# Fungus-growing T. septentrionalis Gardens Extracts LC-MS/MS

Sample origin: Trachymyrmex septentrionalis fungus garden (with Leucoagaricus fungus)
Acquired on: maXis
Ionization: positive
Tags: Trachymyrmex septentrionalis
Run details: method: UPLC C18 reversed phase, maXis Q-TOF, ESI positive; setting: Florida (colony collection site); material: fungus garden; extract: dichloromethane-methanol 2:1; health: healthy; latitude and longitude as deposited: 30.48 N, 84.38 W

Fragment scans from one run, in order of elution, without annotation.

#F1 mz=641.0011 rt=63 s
{191.958, 16}
{296.947, 18}
{391.958, 25}
{393.222, 21}
{414.269, 25}
{550.883, 21}
{562.850, 21}
{602.026, 100}
{630.992, 48}
{641.003, 21}

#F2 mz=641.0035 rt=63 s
{257.027, 17}
{324.061, 12}
{409.082, 11}
{456.038, 9}
{457.988, 9}
{548.891, 9}
{580.809, 8}
{602.014, 100}
{603.038, 9}
{603.154, 11}

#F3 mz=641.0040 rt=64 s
{227.960, 15}
{373.940, 16}
{374.019, 18}
{407.112, 17}
{477.742, 13}
{554.166, 19}
{582.027, 27}
{583.112, 14}
{602.024, 100}
{603.016, 20}

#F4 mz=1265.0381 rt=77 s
{330.194, 12}
{531.079, 9}
{622.031, 10}
{625.029, 12}
{644.012, 100}
{774.833, 12}
{809.533, 12}
{838.106, 11}
{950.895, 11}
{1246.520, 12}

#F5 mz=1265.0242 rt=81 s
{622.022, 13}
{641.391, 13}
{644.008, 100}
{646.063, 11}
{782.694, 12}
{815.080, 12}
{855.416, 12}
{897.524, 10}
{945.770, 11}
{1242.998, 13}

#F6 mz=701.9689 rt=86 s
{140.070, 19}
{218.904, 15}
{221.085, 16}
{356.044, 18}
{536.259, 14}
{600.062, 13}
{602.024, 21}
{644.006, 100}
{645.016, 25}
{685.971, 22}

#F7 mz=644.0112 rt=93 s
{168.004, 15}
{326.043, 13}
{456.048, 14}
{507.138, 11}
{535.857, 11}
{557.097, 15}
{562.000, 16}
{602.029, 52}
{639.977, 26}
{644.016, 100}

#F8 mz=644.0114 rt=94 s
{250.910, 17}
{394.946, 17}
{415.995, 16}
{455.996, 15}
{582.007, 15}
{601.909, 19}
{602.028, 100}
{606.368, 15}
{637.981, 14}
{644.008, 96}

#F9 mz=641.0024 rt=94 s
{156.966, 10}
{280.095, 12}
{281.242, 11}
{289.015, 12}
{537.961, 16}
{537.997, 11}
{559.058, 11}
{602.024, 100}
{603.021, 14}
{641.003, 13}

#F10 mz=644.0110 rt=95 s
{164.958, 9}
{165.947, 9}
{186.960, 10}
{413.974, 12}
{539.997, 22}
{562.011, 28}
{582.019, 10}
{602.023, 42}
{623.966, 10}
{644.012, 100}

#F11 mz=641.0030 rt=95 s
{287.055, 10}
{317.990, 11}
{323.007, 11}
{470.121, 10}
{517.997, 13}
{518.039, 12}
{602.023, 100}
{622.020, 10}
{631.019, 12}
{641.001, 13}

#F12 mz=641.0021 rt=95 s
{273.069, 13}
{344.876, 11}
{393.992, 11}
{455.995, 13}
{542.008, 11}
{583.020, 12}
{599.011, 12}
{602.021, 100}
{602.076, 13}
{603.024, 29}

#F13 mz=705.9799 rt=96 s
{199.030, 13}
{211.050, 11}
{360.951, 10}
{393.979, 10}
{532.045, 11}
{551.966, 10}
{582.029, 23}
{602.036, 42}
{644.014, 60}
{705.980, 100}

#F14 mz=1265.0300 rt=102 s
{595.684, 10}
{622.052, 14}
{642.183, 11}
{644.014, 100}
{645.013, 15}
{646.704, 11}
{651.050, 17}
{974.152, 9}
{1198.042, 8}
{1261.770, 10}

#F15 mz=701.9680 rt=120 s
{377.976, 13}
{498.995, 12}
{581.998, 10}
{602.026, 38}
{602.066, 16}
{606.331, 10}
{639.996, 10}
{643.947, 9}
{644.018, 100}
{645.018, 19}

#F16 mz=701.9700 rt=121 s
{238.922, 11}
{427.043, 13}
{449.983, 14}
{477.985, 8}
{528.971, 6}
{534.883, 9}
{582.002, 12}
{602.026, 25}
{644.014, 100}
{645.028, 8}

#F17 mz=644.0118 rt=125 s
{270.977, 13}
{281.997, 21}
{317.017, 10}
{329.069, 12}
{369.191, 13}
{477.995, 10}
{602.025, 75}
{603.032, 13}
{639.944, 11}
{644.010, 100}

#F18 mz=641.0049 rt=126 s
{303.325, 15}
{333.938, 13}
{374.877, 11}
{538.088, 12}
{540.028, 13}
{543.982, 15}
{602.021, 100}
{603.029, 19}
{622.021, 17}
{637.983, 21}

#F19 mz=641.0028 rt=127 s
{269.993, 10}
{273.030, 11}
{402.897, 11}
{427.234, 11}
{521.987, 10}
{581.997, 11}
{597.939, 11}
{602.025, 100}
{603.018, 22}
{640.995, 14}

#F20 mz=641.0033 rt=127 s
{338.998, 18}
{356.914, 9}
{506.976, 11}
{530.051, 19}
{534.515, 10}
{539.993, 10}
{582.020, 13}
{601.960, 9}
{602.021, 100}
{640.999, 19}

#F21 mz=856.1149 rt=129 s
{237.105, 13}
{239.114, 11}
{308.149, 11}
{460.063, 13}
{482.001, 17}
{508.906, 11}
{540.010, 13}
{644.009, 100}
{644.065, 14}
{645.018, 16}

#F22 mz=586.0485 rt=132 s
{162.023, 15}
{171.039, 17}
{350.966, 23}
{391.968, 16}
{393.977, 42}
{455.986, 26}
{551.106, 16}
{558.024, 100}
{559.195, 20}
{586.040, 33}

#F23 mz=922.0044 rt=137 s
{282.171, 12}
{331.166, 12}
{347.112, 11}
{436.441, 13}
{557.044, 12}
{597.086, 11}
{622.046, 13}
{644.011, 14}
{754.928, 13}
{921.999, 100}

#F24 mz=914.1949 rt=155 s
{267.039, 7}
{293.172, 100}
{294.181, 14}
{295.083, 10}
{301.080, 14}
{323.050, 16}
{361.059, 11}
{370.153, 11}
{642.216, 9}
{666.157, 7}

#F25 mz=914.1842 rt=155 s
{293.169, 100}
{294.180, 12}
{415.042, 14}
{429.023, 10}
{458.017, 12}
{534.112, 11}
{610.506, 10}
{622.050, 10}
{644.020, 22}
{742.131, 13}

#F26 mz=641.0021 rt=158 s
{173.130, 6}
{259.104, 5}
{380.106, 6}
{388.888, 4}
{403.342, 5}
{430.138, 7}
{562.118, 5}
{602.022, 100}
{602.981, 6}
{603.025, 5}

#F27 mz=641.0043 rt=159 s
{309.141, 12}
{425.045, 12}
{450.172, 15}
{457.982, 11}
{538.011, 18}
{582.020, 18}
{583.020, 13}
{602.022, 100}
{604.032, 12}
{641.013, 24}

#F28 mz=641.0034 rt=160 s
{140.015, 14}
{310.857, 11}
{343.191, 16}
{478.003, 11}
{482.088, 12}
{518.019, 18}
{530.063, 11}
{582.008, 16}
{602.023, 100}
{603.027, 14}

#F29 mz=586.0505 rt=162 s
{147.076, 19}
{202.111, 17}
{269.193, 14}
{284.166, 16}
{327.202, 18}
{349.218, 14}
{529.013, 15}
{558.016, 100}
{559.020, 19}
{586.046, 32}

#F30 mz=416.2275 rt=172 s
{102.059, 17}
{120.078, 13}
{123.115, 26}
{128.063, 14}
{151.042, 13}
{157.108, 13}
{159.066, 33}
{160.925, 12}
{202.101, 18}
{216.120, 100}

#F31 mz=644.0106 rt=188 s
{245.116, 15}
{246.989, 14}
{297.060, 23}
{349.139, 16}
{371.140, 15}
{475.097, 16}
{523.152, 15}
{602.024, 100}
{603.028, 14}
{644.015, 41}

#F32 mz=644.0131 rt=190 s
{161.133, 17}
{322.030, 13}
{324.235, 19}
{368.144, 14}
{420.074, 12}
{540.117, 14}
{564.180, 16}
{602.024, 100}
{641.502, 13}
{644.017, 26}

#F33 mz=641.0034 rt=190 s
{206.969, 11}
{300.996, 12}
{310.090, 9}
{369.135, 9}
{383.663, 9}
{398.164, 11}
{521.076, 9}
{526.088, 14}
{602.026, 100}
{603.033, 18}

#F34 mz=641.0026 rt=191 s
{126.065, 18}
{237.113, 20}
{298.988, 15}
{367.138, 17}
{383.216, 16}
{386.110, 27}
{602.020, 100}
{603.006, 19}
{603.031, 23}
{641.002, 21}

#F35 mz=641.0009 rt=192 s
{146.116, 12}
{187.001, 9}
{311.000, 9}
{329.997, 15}
{339.121, 10}
{341.189, 11}
{465.146, 9}
{468.270, 11}
{602.024, 100}
{641.010, 43}

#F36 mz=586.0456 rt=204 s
{201.160, 20}
{246.128, 20}
{277.055, 24}
{286.948, 19}
{359.006, 17}
{379.028, 17}
{393.974, 17}
{428.169, 18}
{558.012, 100}
{586.049, 16}

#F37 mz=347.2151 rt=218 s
{144.076, 21}
{149.065, 23}
{161.053, 23}
{177.091, 22}
{187.116, 20}
{190.057, 21}
{191.030, 18}
{195.115, 26}
{200.126, 100}
{245.069, 22}

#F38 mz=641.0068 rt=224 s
{199.045, 17}
{259.134, 18}
{275.018, 16}
{285.064, 18}
{329.989, 19}
{349.205, 17}
{430.076, 21}
{513.589, 16}
{602.023, 100}
{603.018, 17}

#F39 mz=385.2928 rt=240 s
{159.111, 19}
{160.116, 16}
{201.082, 19}
{207.103, 35}
{209.032, 19}
{248.118, 16}
{256.028, 16}
{271.126, 21}
{333.177, 30}
{385.291, 100}

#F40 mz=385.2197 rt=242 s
{145.106, 97}
{150.122, 100}
{153.074, 83}
{173.136, 65}
{176.148, 65}
{177.040, 84}
{205.045, 65}
{255.174, 97}
{305.220, 95}
{349.193, 61}

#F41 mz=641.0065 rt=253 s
{147.112, 19}
{244.109, 26}
{320.107, 18}
{334.119, 20}
{421.130, 20}
{441.818, 18}
{454.158, 18}
{489.082, 19}
{602.030, 100}
{602.093, 23}

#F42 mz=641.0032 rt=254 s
{179.075, 88}
{302.093, 70}
{383.152, 54}
{409.226, 50}
{459.176, 56}
{492.120, 55}
{542.016, 51}
{602.015, 100}
{604.291, 55}
{640.997, 55}

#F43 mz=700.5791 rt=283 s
{142.908, 15}
{147.042, 100}
{250.179, 15}
{366.134, 18}
{390.061, 36}
{399.072, 22}
{615.076, 26}
{622.024, 15}
{633.069, 18}
{634.127, 16}

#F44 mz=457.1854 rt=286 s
{129.069, 33}
{147.079, 50}
{167.081, 100}
{169.096, 27}
{185.096, 46}
{197.098, 58}
{213.092, 57}
{215.103, 45}
{225.089, 44}
{309.177, 34}

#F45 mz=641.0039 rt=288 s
{140.067, 19}
{309.982, 14}
{315.150, 13}
{329.994, 14}
{343.030, 22}
{393.968, 17}
{483.188, 14}
{538.011, 13}
{602.031, 100}
{622.045, 14}

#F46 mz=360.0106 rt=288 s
{134.094, 14}
{135.115, 10}
{145.097, 9}
{162.128, 100}
{180.138, 9}
{209.006, 9}
{263.056, 10}
{282.169, 36}
{330.188, 10}
{357.200, 11}

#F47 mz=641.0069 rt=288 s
{125.060, 15}
{169.097, 17}
{333.962, 17}
{341.149, 16}
{354.023, 16}
{429.241, 20}
{520.004, 15}
{602.021, 100}
{603.029, 35}
{625.336, 19}

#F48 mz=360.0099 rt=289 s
{106.069, 27}
{107.085, 10}
{135.116, 15}
{162.126, 100}
{163.127, 27}
{173.127, 10}
{180.135, 10}
{201.035, 10}
{222.146, 12}
{241.109, 10}

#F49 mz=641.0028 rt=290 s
{175.069, 22}
{180.050, 25}
{267.048, 22}
{319.201, 24}
{341.053, 19}
{442.119, 24}
{541.345, 20}
{563.040, 20}
{602.027, 100}
{603.288, 22}

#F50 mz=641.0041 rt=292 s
{162.070, 18}
{203.080, 15}
{264.104, 17}
{273.174, 31}
{365.127, 19}
{428.159, 19}
{550.317, 19}
{558.008, 16}
{602.023, 100}
{603.016, 19}

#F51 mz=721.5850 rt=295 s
{147.041, 100}
{269.923, 21}
{360.053, 20}
{379.026, 27}
{399.073, 20}
{408.096, 21}
{471.039, 26}
{527.356, 20}
{622.022, 97}
{683.076, 22}

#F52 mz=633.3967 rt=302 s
{153.113, 22}
{162.134, 18}
{207.179, 19}
{279.117, 15}
{425.339, 29}
{471.343, 100}
{472.296, 19}
{472.349, 52}
{592.317, 15}
{595.249, 15}

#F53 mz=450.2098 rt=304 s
{105.071, 27}
{119.084, 22}
{145.028, 16}
{159.104, 24}
{178.119, 15}
{188.140, 56}
{330.158, 26}
{331.169, 20}
{390.193, 38}
{450.212, 100}

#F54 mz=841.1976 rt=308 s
{119.051, 14}
{147.009, 15}
{147.044, 100}
{301.226, 13}
{307.100, 12}
{323.234, 12}
{531.316, 13}
{539.305, 13}
{607.455, 14}
{798.414, 13}

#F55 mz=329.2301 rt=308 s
{95.087, 12}
{143.005, 10}
{149.053, 12}
{157.106, 12}
{229.153, 11}
{251.141, 12}
{254.132, 13}
{255.101, 12}
{313.170, 14}
{329.226, 100}

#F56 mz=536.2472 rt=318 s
{97.061, 19}
{131.084, 29}
{214.159, 64}
{215.158, 31}
{296.162, 27}
{325.026, 19}
{356.181, 71}
{416.198, 50}
{476.223, 100}
{477.236, 34}

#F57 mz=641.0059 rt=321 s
{151.074, 15}
{311.011, 15}
{322.200, 13}
{451.029, 13}
{524.321, 13}
{527.016, 14}
{594.343, 15}
{602.018, 100}
{603.026, 17}
{604.338, 13}

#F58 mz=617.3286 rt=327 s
{240.173, 87}
{319.215, 16}
{331.953, 27}
{351.964, 17}
{393.974, 28}
{475.994, 15}
{477.985, 53}
{540.000, 100}
{558.023, 28}
{572.181, 15}

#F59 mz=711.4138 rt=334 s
{329.171, 15}
{331.195, 21}
{349.199, 46}
{367.230, 11}
{375.184, 67}
{393.194, 100}
{411.203, 32}
{412.208, 19}
{653.280, 17}
{711.408, 49}

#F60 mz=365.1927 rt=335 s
{129.072, 7}
{136.931, 6}
{169.017, 7}
{247.929, 8}
{257.222, 7}
{282.116, 10}
{331.952, 9}
{332.966, 6}
{357.099, 7}
{365.191, 100}

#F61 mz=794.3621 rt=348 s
{168.083, 15}
{252.948, 17}
{460.100, 14}
{640.235, 18}
{644.960, 14}
{667.814, 17}
{674.319, 19}
{734.334, 37}
{735.345, 23}
{794.365, 100}

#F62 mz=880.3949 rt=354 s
{220.084, 9}
{378.235, 10}
{545.233, 9}
{586.244, 9}
{670.645, 11}
{693.979, 9}
{760.356, 11}
{820.371, 16}
{822.394, 8}
{880.396, 100}

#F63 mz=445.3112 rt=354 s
{95.086, 4}
{155.141, 6}
{173.095, 12}
{250.036, 4}
{287.238, 5}
{304.705, 4}
{334.921, 6}
{353.125, 5}
{400.258, 5}
{445.313, 100}

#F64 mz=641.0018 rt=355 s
{241.141, 21}
{284.863, 14}
{339.305, 12}
{347.222, 12}
{369.207, 14}
{393.964, 13}
{540.023, 12}
{582.019, 26}
{602.024, 100}
{639.261, 18}

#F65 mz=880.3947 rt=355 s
{153.096, 15}
{283.175, 10}
{455.278, 11}
{640.331, 10}
{748.994, 13}
{760.356, 20}
{820.355, 13}
{821.387, 18}
{822.372, 11}
{880.394, 100}

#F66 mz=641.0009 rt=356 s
{97.100, 24}
{241.176, 19}
{279.079, 20}
{441.329, 18}
{463.198, 21}
{495.692, 22}
{602.035, 100}
{603.037, 33}
{637.290, 22}
{640.993, 21}

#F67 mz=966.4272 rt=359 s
{119.085, 12}
{216.927, 12}
{346.258, 10}
{389.285, 13}
{404.260, 12}
{579.362, 10}
{846.404, 26}
{906.406, 24}
{907.397, 13}
{966.433, 100}

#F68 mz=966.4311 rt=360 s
{202.159, 52}
{222.125, 43}
{226.166, 41}
{299.090, 41}
{605.014, 42}
{622.065, 46}
{622.238, 43}
{663.446, 48}
{906.434, 100}
{907.438, 61}

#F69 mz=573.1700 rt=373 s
{141.074, 14}
{143.085, 16}
{147.111, 13}
{216.051, 11}
{254.803, 13}
{288.152, 15}
{326.203, 12}
{490.006, 19}
{511.310, 13}
{573.171, 100}

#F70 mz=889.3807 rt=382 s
{131.088, 13}
{132.091, 12}
{176.881, 18}
{447.246, 13}
{632.794, 12}
{688.340, 13}
{769.336, 22}
{829.347, 24}
{830.382, 14}
{889.378, 100}

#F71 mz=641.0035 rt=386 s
{161.136, 60}
{177.127, 62}
{269.004, 60}
{328.700, 100}
{346.964, 58}
{478.011, 60}
{517.142, 67}
{550.868, 69}
{639.187, 78}
{641.002, 58}

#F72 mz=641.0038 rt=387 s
{136.057, 77}
{137.002, 91}
{239.147, 86}
{251.203, 78}
{279.228, 79}
{319.002, 78}
{421.938, 86}
{602.020, 100}
{604.025, 86}
{621.343, 79}

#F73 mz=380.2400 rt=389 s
{107.068, 20}
{150.962, 13}
{199.963, 13}
{259.240, 12}
{268.117, 22}
{323.226, 16}
{333.212, 17}
{352.022, 13}
{355.216, 12}
{380.236, 100}

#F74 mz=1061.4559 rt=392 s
{129.066, 18}
{147.904, 15}
{217.156, 19}
{559.294, 16}
{640.364, 16}
{853.703, 16}
{866.006, 16}
{883.827, 14}
{1001.420, 37}
{1061.459, 100}

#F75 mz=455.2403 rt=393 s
{133.103, 9}
{158.109, 9}
{185.137, 8}
{201.093, 10}
{228.100, 7}
{238.135, 11}
{270.107, 7}
{298.279, 9}
{371.043, 8}
{455.237, 100}

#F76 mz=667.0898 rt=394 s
{184.072, 12}
{267.876, 3}
{289.185, 4}
{475.997, 6}
{540.007, 7}
{558.013, 4}
{621.965, 10}
{622.026, 100}
{623.032, 18}
{623.946, 3}

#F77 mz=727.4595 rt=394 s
{117.069, 10}
{132.089, 10}
{165.141, 10}
{166.085, 12}
{195.116, 9}
{221.086, 13}
{246.002, 13}
{433.310, 15}
{463.199, 10}
{727.465, 100}

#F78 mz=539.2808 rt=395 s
{121.099, 17}
{137.057, 14}
{165.090, 98}
{166.097, 15}
{183.098, 48}
{184.105, 14}
{201.111, 28}
{225.114, 100}
{481.308, 15}
{539.283, 44}

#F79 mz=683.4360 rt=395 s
{165.088, 18}
{173.065, 13}
{227.186, 12}
{301.196, 13}
{451.257, 12}
{468.268, 12}
{681.332, 24}
{681.431, 15}
{681.482, 13}
{683.442, 100}

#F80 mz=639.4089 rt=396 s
{123.082, 8}
{152.120, 7}
{177.124, 7}
{263.169, 8}
{313.273, 7}
{328.184, 9}
{393.983, 11}
{592.229, 8}
{602.030, 7}
{639.411, 100}

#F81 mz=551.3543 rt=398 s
{126.063, 8}
{127.042, 7}
{184.076, 6}
{276.056, 6}
{287.148, 7}
{287.188, 8}
{321.139, 6}
{337.206, 6}
{491.292, 7}
{551.356, 100}

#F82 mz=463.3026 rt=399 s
{169.158, 6}
{199.087, 4}
{214.109, 5}
{275.173, 4}
{282.130, 6}
{339.154, 4}
{341.139, 4}
{367.213, 4}
{393.193, 15}
{463.302, 100}

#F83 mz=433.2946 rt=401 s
{173.131, 100}
{174.134, 9}
{186.139, 24}
{230.160, 9}
{241.193, 19}
{320.965, 9}
{337.130, 9}
{393.200, 11}
{396.292, 9}
{430.379, 9}

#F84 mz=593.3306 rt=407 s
{97.102, 4}
{100.950, 4}
{108.089, 3}
{179.143, 4}
{194.937, 3}
{279.229, 4}
{345.165, 4}
{468.054, 3}
{497.396, 4}
{593.332, 100}

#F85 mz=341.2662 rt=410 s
{111.079, 10}
{147.114, 11}
{207.023, 7}
{219.989, 7}
{255.156, 7}
{257.266, 13}
{305.184, 9}
{307.129, 7}
{326.014, 5}
{341.264, 100}

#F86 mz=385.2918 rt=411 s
{102.055, 11}
{109.062, 8}
{168.859, 6}
{208.081, 8}
{214.179, 11}
{223.969, 9}
{303.262, 7}
{350.890, 8}
{359.159, 7}
{385.287, 100}

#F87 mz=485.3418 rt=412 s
{131.084, 46}
{157.118, 63}
{210.112, 100}
{230.056, 36}
{255.154, 51}
{312.179, 60}
{328.278, 43}
{331.244, 46}
{343.221, 40}
{447.294, 39}

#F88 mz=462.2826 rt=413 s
{145.097, 17}
{149.133, 12}
{181.125, 26}
{208.135, 16}
{209.140, 12}
{226.141, 11}
{227.143, 18}
{350.157, 27}
{402.271, 23}
{462.283, 100}

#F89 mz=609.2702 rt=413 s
{145.070, 12}
{230.068, 12}
{297.245, 11}
{314.113, 11}
{323.915, 12}
{365.150, 14}
{466.156, 11}
{535.252, 11}
{591.250, 14}
{609.270, 100}

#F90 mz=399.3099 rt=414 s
{97.068, 56}
{131.971, 100}
{252.940, 74}
{265.134, 67}
{283.980, 60}
{286.106, 62}
{307.166, 81}
{307.202, 65}
{373.964, 62}
{397.260, 56}

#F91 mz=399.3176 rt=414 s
{115.959, 92}
{149.098, 100}
{168.003, 79}
{173.964, 57}
{179.080, 72}
{196.994, 54}
{233.972, 54}
{309.943, 67}
{334.923, 71}
{380.347, 69}

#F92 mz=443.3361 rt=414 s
{105.069, 9}
{149.059, 14}
{149.132, 11}
{170.050, 10}
{197.089, 10}
{226.148, 14}
{239.185, 11}
{282.232, 10}
{359.233, 9}
{443.332, 100}

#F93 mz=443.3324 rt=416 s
{109.065, 6}
{123.117, 10}
{189.165, 8}
{197.081, 7}
{201.166, 8}
{241.125, 7}
{269.228, 7}
{271.166, 7}
{395.299, 7}
{443.336, 100}

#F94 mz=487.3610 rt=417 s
{147.122, 10}
{159.125, 9}
{175.104, 10}
{200.882, 9}
{211.152, 10}
{245.884, 10}
{275.090, 8}
{293.170, 8}
{485.354, 8}
{487.358, 100}

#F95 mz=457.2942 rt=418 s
{95.096, 9}
{147.119, 8}
{187.151, 8}
{199.065, 9}
{206.119, 8}
{211.062, 9}
{214.172, 8}
{223.117, 8}
{241.196, 10}
{457.291, 100}

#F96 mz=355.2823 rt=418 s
{95.096, 18}
{109.091, 30}
{119.083, 28}
{123.116, 44}
{139.110, 13}
{203.192, 14}
{245.230, 13}
{263.237, 23}
{270.275, 13}
{355.282, 100}

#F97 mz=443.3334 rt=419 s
{109.101, 7}
{164.154, 8}
{173.096, 11}
{190.132, 8}
{197.101, 8}
{231.211, 12}
{255.143, 7}
{283.220, 8}
{376.704, 7}
{443.334, 100}

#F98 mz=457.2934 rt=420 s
{121.106, 8}
{133.102, 11}
{148.115, 9}
{162.129, 9}
{163.116, 11}
{192.115, 8}
{208.135, 14}
{226.151, 8}
{294.181, 8}
{457.292, 100}

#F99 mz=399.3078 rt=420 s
{116.959, 5}
{145.104, 6}
{153.127, 7}
{161.135, 7}
{285.111, 13}
{331.983, 8}
{379.305, 6}
{397.190, 10}
{397.232, 7}
{399.309, 100}

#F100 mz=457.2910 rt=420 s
{112.128, 11}
{147.122, 17}
{148.108, 8}
{162.131, 9}
{175.075, 9}
{190.128, 21}
{203.190, 8}
{255.165, 12}
{357.984, 9}
{457.294, 100}

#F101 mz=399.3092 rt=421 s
{116.951, 7}
{147.116, 8}
{173.040, 8}
{186.122, 10}
{190.171, 10}
{229.914, 7}
{294.190, 10}
{374.957, 8}
{376.932, 8}
{399.308, 100}

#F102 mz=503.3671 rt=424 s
{105.073, 58}
{107.084, 50}
{125.093, 50}
{127.072, 61}
{129.094, 53}
{133.105, 100}
{149.097, 96}
{153.090, 93}
{189.109, 66}
{500.407, 79}

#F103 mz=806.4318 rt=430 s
{101.074, 22}
{135.110, 20}
{184.072, 39}
{184.141, 21}
{244.211, 19}
{269.054, 20}
{270.145, 20}
{312.209, 21}
{746.419, 57}
{806.436, 100}

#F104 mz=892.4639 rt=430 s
{145.102, 13}
{292.239, 13}
{305.679, 14}
{338.210, 19}
{395.292, 15}
{618.254, 13}
{832.450, 23}
{833.452, 22}
{837.433, 22}
{892.466, 100}

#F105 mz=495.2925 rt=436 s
{167.066, 90}
{173.129, 92}
{191.155, 66}
{273.082, 74}
{297.924, 100}
{343.057, 68}
{347.165, 81}
{363.176, 68}
{391.029, 66}
{435.280, 96}

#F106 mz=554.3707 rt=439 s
{117.091, 6}
{219.099, 4}
{249.167, 5}
{283.263, 5}
{289.221, 4}
{313.198, 5}
{340.321, 11}
{447.291, 6}
{497.293, 9}
{554.371, 100}

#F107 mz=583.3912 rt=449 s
{126.100, 5}
{149.144, 5}
{157.124, 5}
{276.101, 5}
{389.247, 5}
{521.320, 7}
{558.012, 12}
{558.062, 5}
{563.377, 5}
{583.394, 100}

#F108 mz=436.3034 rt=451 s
{133.096, 19}
{135.107, 18}
{149.139, 19}
{184.060, 24}
{212.056, 25}
{259.234, 54}
{266.202, 17}
{324.171, 86}
{325.177, 16}
{436.302, 100}

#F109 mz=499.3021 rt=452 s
{123.066, 3}
{165.087, 11}
{175.082, 3}
{181.118, 9}
{225.107, 3}
{236.126, 11}
{253.146, 3}
{325.226, 7}
{497.284, 3}
{499.302, 100}

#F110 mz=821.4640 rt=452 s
{111.117, 4}
{116.083, 5}
{184.076, 9}
{194.046, 4}
{351.224, 4}
{354.208, 4}
{376.315, 4}
{504.332, 4}
{506.342, 4}
{821.467, 100}

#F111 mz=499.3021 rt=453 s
{160.068, 7}
{165.091, 20}
{165.117, 7}
{172.128, 9}
{181.123, 13}
{208.129, 10}
{236.130, 18}
{294.136, 8}
{325.240, 8}
{499.305, 100}

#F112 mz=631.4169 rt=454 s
{129.068, 10}
{163.110, 10}
{273.181, 9}
{278.213, 9}
{279.272, 11}
{317.206, 9}
{334.232, 10}
{379.275, 10}
{629.439, 12}
{631.412, 100}

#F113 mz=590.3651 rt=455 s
{234.149, 43}
{262.144, 23}
{280.157, 13}
{478.238, 31}
{530.342, 25}
{531.355, 21}
{532.238, 16}
{532.356, 12}
{533.266, 23}
{590.360, 100}

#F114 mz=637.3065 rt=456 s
{147.116, 19}
{227.047, 15}
{337.022, 40}
{393.087, 40}
{525.177, 40}
{526.187, 23}
{552.270, 11}
{581.247, 100}
{582.245, 41}
{637.307, 19}

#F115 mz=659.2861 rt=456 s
{223.098, 19}
{277.126, 20}
{291.208, 15}
{317.241, 14}
{335.185, 15}
{415.181, 15}
{447.249, 15}
{504.340, 15}
{657.404, 14}
{659.283, 100}

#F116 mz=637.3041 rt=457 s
{337.025, 22}
{393.087, 58}
{418.296, 25}
{525.189, 18}
{552.277, 100}
{553.279, 25}
{561.220, 28}
{581.247, 25}
{607.246, 24}
{635.281, 21}

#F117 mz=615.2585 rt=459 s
{124.078, 8}
{156.074, 11}
{251.091, 9}
{353.283, 8}
{539.242, 100}
{540.232, 20}
{541.253, 10}
{612.414, 47}
{612.917, 35}
{613.408, 12}

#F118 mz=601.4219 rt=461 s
{117.094, 53}
{175.132, 50}
{331.208, 42}
{389.259, 58}
{409.270, 41}
{447.296, 100}
{505.335, 87}
{543.365, 37}
{544.376, 44}
{563.367, 84}
